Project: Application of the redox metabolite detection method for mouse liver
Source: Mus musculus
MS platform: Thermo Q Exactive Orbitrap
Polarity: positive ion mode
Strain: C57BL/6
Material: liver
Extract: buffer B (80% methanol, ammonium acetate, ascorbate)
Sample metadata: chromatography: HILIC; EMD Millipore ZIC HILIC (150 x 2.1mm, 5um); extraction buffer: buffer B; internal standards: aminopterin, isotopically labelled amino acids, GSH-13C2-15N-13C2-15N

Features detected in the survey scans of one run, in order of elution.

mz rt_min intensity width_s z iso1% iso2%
294.122 9.56 4.4e4 35 - - -
142.032 9.56 4.2e4 14 - - -
116.016 9.56 4.0e4 15 - - -
109.101 9.56 3.6e4 15 - - -
298.347 9.56 2.8e4 23 - - -
572.488 9.59 1.1e5 67 - - -
675.103 9.59 9.9e4 15 - - -
347.101 9.59 6.0e4 17 - - -
435.300 9.59 5.7e4 26 - - -
541.161 9.59 5.6e4 15 - - -
465.377 9.59 4.8e4 74 - - -
307.951 9.59 4.7e4 8 - - -
169.134 9.59 3.8e4 115 - - -
229.235 9.59 3.8e4 129 - - -
301.187 9.59 3.4e4 8 - - -
611.183 9.59 3.0e4 24 - - -
190.026 9.59 2.9e4 11 - - -
86.060 9.61 1.5e5 17 - - -
227.114 9.61 8.8e4 14 - - -
476.394 9.61 8.5e4 58 - - -
482.405 9.61 6.0e4 56 - - -
458.030 9.61 6.0e4 9 - - -
449.366 9.61 5.7e4 109 - - -
278.123 9.61 3.9e4 6 - - -
82.014 9.61 3.6e4 27 - - -
336.311 9.61 3.5e4 15 - - -
178.036 9.61 3.5e4 14 - - -
232.169 9.61 3.2e4 29 - - -
374.037 9.64 2.1e5 20 - - -
493.091 9.64 7.3e4 9 - - -
515.073 9.64 4.6e4 8 - - -
145.061 9.64 3.4e4 17 - - -
180.113 9.64 3.2e4 17 - - -
209.154 9.64 3.2e4 30 - - -
122.060 9.64 3.1e4 26 - - -
190.050 9.64 2.9e4 8 - - -
210.197 9.64 2.7e4 11 - - -
154.074 9.66 2.0e5 15 - - -
288.105 9.66 5.6e4 9 - - -
331.111 9.66 5.3e4 8 - - -
